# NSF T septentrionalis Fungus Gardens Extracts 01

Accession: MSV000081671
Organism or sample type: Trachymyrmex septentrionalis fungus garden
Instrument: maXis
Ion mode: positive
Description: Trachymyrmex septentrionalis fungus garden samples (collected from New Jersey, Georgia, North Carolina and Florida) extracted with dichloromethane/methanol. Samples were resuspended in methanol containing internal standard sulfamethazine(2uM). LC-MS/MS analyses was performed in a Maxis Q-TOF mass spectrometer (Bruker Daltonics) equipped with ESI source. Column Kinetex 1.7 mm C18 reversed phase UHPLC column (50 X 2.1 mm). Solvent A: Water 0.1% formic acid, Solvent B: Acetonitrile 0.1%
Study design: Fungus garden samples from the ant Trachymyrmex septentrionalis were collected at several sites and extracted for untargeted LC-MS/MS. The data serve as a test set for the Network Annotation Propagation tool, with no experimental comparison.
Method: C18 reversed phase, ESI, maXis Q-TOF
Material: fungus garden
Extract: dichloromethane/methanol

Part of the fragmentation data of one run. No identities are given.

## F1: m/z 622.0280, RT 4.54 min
m/z	I
184.077	641
211.852	674
216.069	674
310.992	641
330.079	999
349.176	824
395.910	658
401.045	766
417.925	866
438.171	683
458.141	708
478.446	741
485.173	616
509.244	816
516.784	799
519.198	708
529.183	666
601.320	833

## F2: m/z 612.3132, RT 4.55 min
m/z	I
166.060	137
184.075	999
201.062	159
221.064	134
246.098	132
258.143	166
277.148	177
294.107	196
311.180	145
350.034	203
367.187	132
376.811	194
428.217	221
527.314	161
543.735	209
557.215	152
570.320	155
609.289	134

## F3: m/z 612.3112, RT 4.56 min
m/z	I
184.074	999
198.086	109
247.006	122
269.125	120
338.237	189
348.176	148
376.098	161
391.165	132
409.925	129
420.137	119
422.166	138
439.115	151
439.947	136
475.772	126
501.940	125
506.848	114
527.102	123
532.153	120

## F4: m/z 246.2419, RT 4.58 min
m/z	I
186.061	82
228.234	191
229.230	104
244.212	127
246.240	999

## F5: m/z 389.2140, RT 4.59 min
m/z	I
177.089	999
178.049	146
178.093	212
179.094	146
203.143	162
207.097	231
238.893	138
245.134	162
257.006	145
265.902	185
284.079	143
289.154	162
290.214	185
295.844	152
297.071	138
302.213	159
303.116	205
315.159	169

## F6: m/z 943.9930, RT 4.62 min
m/z	I
395.143	65
403.084	74
434.864	67
489.496	103
495.075	65
496.227	78
500.481	64
507.987	69
557.150	69
565.981	68
653.674	93
696.109	66
710.528	65
713.725	67
728.828	96
737.260	64
818.170	70
943.994	999

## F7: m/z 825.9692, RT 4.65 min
m/z	I
178.988	170
184.070	190
306.901	214
360.654	194
465.252	178
531.280	231
535.390	165
547.278	208
554.109	176
581.230	174
584.132	239
589.168	184
606.165	184
615.050	200
722.904	231
751.341	184
822.015	292
825.961	999

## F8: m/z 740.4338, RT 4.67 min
m/z	I
184.074	999
323.132	162
335.191	149
343.163	172
387.033	149
387.195	139
439.266	139
489.974	177
503.982	162
522.312	167
527.581	222
560.755	172
601.307	141
622.342	227
637.600	179
699.287	147
722.423	204
740.434	220

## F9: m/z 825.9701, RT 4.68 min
m/z	I
184.073	105
292.107	93
293.120	106
326.199	118
384.231	98
412.895	103
539.247	94
555.319	101
558.155	108
620.236	126
672.343	93
688.210	109
744.267	102
763.270	117
769.828	96
822.017	146
823.443	94
825.971	999

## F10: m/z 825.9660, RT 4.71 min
m/z	I
184.074	262
271.067	164
319.956	259
374.867	137
403.181	144
481.711	153
513.160	134
522.060	153
542.208	140
546.016	188
577.683	156
582.267	164
600.701	132
786.315	139
803.363	152
808.962	174
822.028	166
825.965	999

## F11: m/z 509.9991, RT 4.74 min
m/z	I
178.076	248
184.075	913
187.116	194
223.059	219
267.132	364
279.088	412
338.916	215
339.996	185
350.257	202
376.178	181
381.187	191
395.480	999
402.156	219
404.474	248
421.989	189
433.942	294
468.266	185
489.496	185

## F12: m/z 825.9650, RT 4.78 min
m/z	I
184.069	433
274.096	156
367.847	160
426.160	194
498.117	194
560.259	156
562.589	151
582.803	163
603.281	165
614.581	225
614.975	200
618.138	151
637.242	162
667.287	230
670.939	155
712.085	170
821.996	179
825.955	999
